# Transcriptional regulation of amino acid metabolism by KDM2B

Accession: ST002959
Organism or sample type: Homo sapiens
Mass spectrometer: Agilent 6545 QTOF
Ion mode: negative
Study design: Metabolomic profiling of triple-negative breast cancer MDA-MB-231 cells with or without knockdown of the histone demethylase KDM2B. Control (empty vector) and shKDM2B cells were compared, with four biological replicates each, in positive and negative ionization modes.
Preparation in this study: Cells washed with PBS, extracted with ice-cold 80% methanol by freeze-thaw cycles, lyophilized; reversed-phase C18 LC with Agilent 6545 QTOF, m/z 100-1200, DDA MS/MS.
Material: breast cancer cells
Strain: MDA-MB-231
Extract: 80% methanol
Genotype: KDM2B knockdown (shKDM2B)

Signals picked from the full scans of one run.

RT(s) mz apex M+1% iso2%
1079 391.2524 9.8e4 27 -
1079 393.0181 4.5e4 - -
1080 451.0026 5.0e4 - -
1080 307.1953 4.4e4 - -
1080 201.0220 3.7e4 - -
1081 458.3754 3.3e5 - -
1081 489.3629 1.3e5 32 -
1081 495.3182 5.2e4 - -
1081 265.1479 4.8e4 - -
1081 523.0014 4.0e4 - -
1081 385.3144 1.0e5 - -
1081 599.5298 9.4e4 - -
1081 611.5637 5.8e4 17 -
1081 401.3095 4.8e4 - -
1081 361.0116 4.5e4 - -
1081 509.3343 4.5e4 - -
1081 479.0155 3.8e4 - -
1082 367.2646 6.3e4 36 -
1082 381.3374 3.7e4 - -
1083 337.2057 3.0e5 17 -
1084 399.2755 1.8e5 21 -
1084 600.5335 4.0e4 - -
1084 97.7191 4.3e4 - -
1084 253.0102 4.2e4 - -
1085 613.3642 5.4e4 - -
1085 285.2436 2.5e5 14 -
1085 533.0428 3.9e4 - -
1085 429.0360 3.6e4 - -
1086 417.3414 1.7e5 - -
1086 525.3571 8.1e4 39 -
1086 627.3786 4.6e4 52 -
1086 449.0234 3.7e4 - -
1086 403.0211 3.7e4 - -
1086 341.2701 3.6e4 - -
1086 162.8379 2.9e5 - -
1086 301.0120 6.9e4 - -
1086 223.8483 5.8e4 - -
1086 451.0025 4.8e4 - -
1086 445.0317 3.9e4 - -
1087 479.0338 4.1e4 - -
1088 615.4266 5.0e4 45 -
1088 357.2647 5.3e4 - -
1089 315.0278 5.4e4 - -
1089 303.0560 4.3e4 - -
1089 164.8350 9.6e4 - -
1089 355.2858 5.1e4 - -
1089 110.9838 4.2e4 - -
1089 417.0176 3.7e4 - -
1090 431.3198 8.3e4 - -
1090 459.3798 4.3e4 - -
1090 221.8511 4.1e4 - -
1090 395.0145 3.6e4 - -
1090 197.8075 1.6e5 - -
1090 349.0130 5.9e4 - -
1092 303.0076 5.0e4 - -
1093 327.2539 8.4e4 21 -
1093 163.0046 7.6e4 - -
1093 385.0113 5.1e4 - -
1093 199.8043 7.5e4 - -
1093 804.5781 5.3e4 - -
1093 451.0383 5.2e4 - -
1093 447.0272 5.0e4 - -
1093 279.0533 4.3e4 - -
1093 479.0339 3.6e4 - -
1094 195.8100 1.2e5 - -
1094 367.2464 5.8e4 - -
1094 415.0217 5.7e4 - -
1094 501.0367 4.5e4 - -
1094 283.0212 4.1e4 - -
1095 291.0077 2.1e5 - -
1095 419.0324 6.2e4 - -
1095 97.7190 4.6e4 - -
1095 403.0019 4.3e4 - -
1095 180.8987 7.2e4 - -
1095 339.0083 6.2e4 - -
1095 570.4229 5.9e4 - -
1095 584.4384 3.7e4 - -
1095 126.8797 3.7e4 - -
1096 613.4295 6.2e4 - -
1096 614.4307 5.5e4 - -
1096 500.4191 4.9e4 - -
1096 228.9897 4.7e4 - -
1096 331.0225 4.6e4 - -
1096 493.3834 4.5e4 - -
1096 657.4363 4.2e4 52 -
1097 571.4188 8.4e4 34 -
1097 443.2803 7.7e4 24 -
1097 585.4357 6.1e4 - -
1097 351.2520 3.7e4 - -
1097 313.0117 3.7e4 - -
1097 656.4386 4.7e4 - -
1097 405.2654 4.4e4 - -
1098 241.0104 2.4e5 - -
1098 487.2870 4.5e4 - -
1098 501.4150 1.6e5 34 -
1098 491.3866 9.5e4 39 -
1098 329.2702 9.0e4 23 -
1098 337.0296 9.0e4 - -
1098 345.2817 8.3e4 26 -
1098 612.4320 6.9e4 - -
1098 429.1942 6.3e4 33 -
1098 442.2844 5.1e4 - -
1098 486.2916 4.3e4 - -
1098 631.4405 3.9e4 - -
1098 253.0103 3.8e4 - -
1099 586.4365 4.3e4 - -
1100 185.0060 6.6e4 - -
1100 429.0361 3.9e4 - -
1101 381.2314 1.3e5 - -
1101 433.0116 6.0e4 - -
1101 377.0057 3.7e4 - -
1103 173.0269 1.3e5 - -
1103 495.0283 4.0e4 - -
1103 417.0173 3.6e4 - -
1105 403.0016 3.7e4 - -
1105 439.0024 3.7e4 - -
1106 397.0302 4.5e4 - -
1107 413.0251 4.9e4 - -
1107 449.0059 4.8e4 - -
1107 226.9943 2.4e5 - -
1107 323.0138 1.4e5 - -
1107 141.9935 7.3e4 - -
1107 381.0191 7.0e4 - -
1107 257.0060 4.5e4 - -
1108 223.0198 1.2e5 - -
1108 437.0231 8.9e4 - -
1108 269.0060 6.8e4 - -
1108 440.9989 5.0e4 - -
1108 353.0047 5.0e4 - -
1108 463.0226 4.9e4 - -
1108 308.0428 4.9e4 - -
1108 324.9928 4.2e4 - -
1109 160.0268 5.3e4 - -
1109 473.0043 5.2e4 - -
1110 221.8511 3.8e4 - -
1110 144.9907 1.7e5 - -
1110 376.9861 3.8e4 - -
1111 92.9943 1.7e5 - -
1111 207.0458 1.3e5 - -
1111 351.0088 9.3e4 - -
1111 152.9959 6.9e4 - -
1111 283.0210 4.7e4 - -
1112 355.0204 1.4e5 - -
1112 127.0001 5.5e4 - -
1112 209.0036 2.2e5 9 -
1112 146.0303 8.2e4 - -
1112 347.0527 4.0e4 - -
1113 110.9744 7.6e4 - -
1113 170.9865 6.7e4 - -
1113 299.0164 5.7e4 - -
1113 411.0089 3.8e4 - -
1114 160.9757 1.2e5 - -
1115 164.0409 9.8e4 - -
1115 180.9880 9.2e4 - -
1115 286.9965 8.7e4 - -
1115 347.0957 5.7e4 - -
1115 145.0280 1.8e5 - -
1115 317.0068 7.9e4 - -
1115 160.0095 6.2e4 - -
1115 417.0004 5.8e4 - -
1115 481.0130 4.6e4 - -
1115 451.0025 4.2e4 - -
1115 425.2580 3.9e4 - -
1116 245.0659 3.3e5 - -
1116 194.9880 2.0e5 - -
1117 242.9432 8.3e4 - -
1117 267.0102 7.7e4 - -
1117 283.0008 3.8e4 - -
1117 172.0269 1.8e5 - -
1117 367.0030 7.4e4 - -
1117 399.0090 7.4e4 - -
1117 137.0050 4.8e4 - -
1117 248.5814 4.3e4 - -
1117 445.0319 4.1e4 - -
1118 334.0762 2.3e5 - -
1118 293.0691 1.1e5 - -
1118 186.0462 3.6e4 - -
1119 291.0658 3.7e5 - -
1119 289.0732 3.2e5 - -
1119 207.0458 1.8e5 - -
1119 335.0727 1.4e5 - -
1119 229.0575 4.4e4 - -
1119 230.0539 3.1e5 - -
1119 118.0351 2.7e5 - -
1119 173.0232 2.3e5 - -
1119 192.9282 8.3e4 - -
1120 163.0046 2.4e5 - -
1120 144.0317 1.8e5 - -
1120 162.0423 1.1e5 - -
1120 308.0797 5.9e4 - -
1121 157.0147 2.8e5 - -
1121 333.0805 1.9e5 - -
1121 103.0230 1.4e5 - -
1121 278.0514 1.4e5 - -
1121 288.0769 1.2e5 - -
1121 372.0539 4.1e4 - -
1121 154.9915 4.1e4 - -
1122 264.0366 3.0e5 - -
1122 265.0326 2.4e5 - -
1122 318.0677 2.3e5 - -
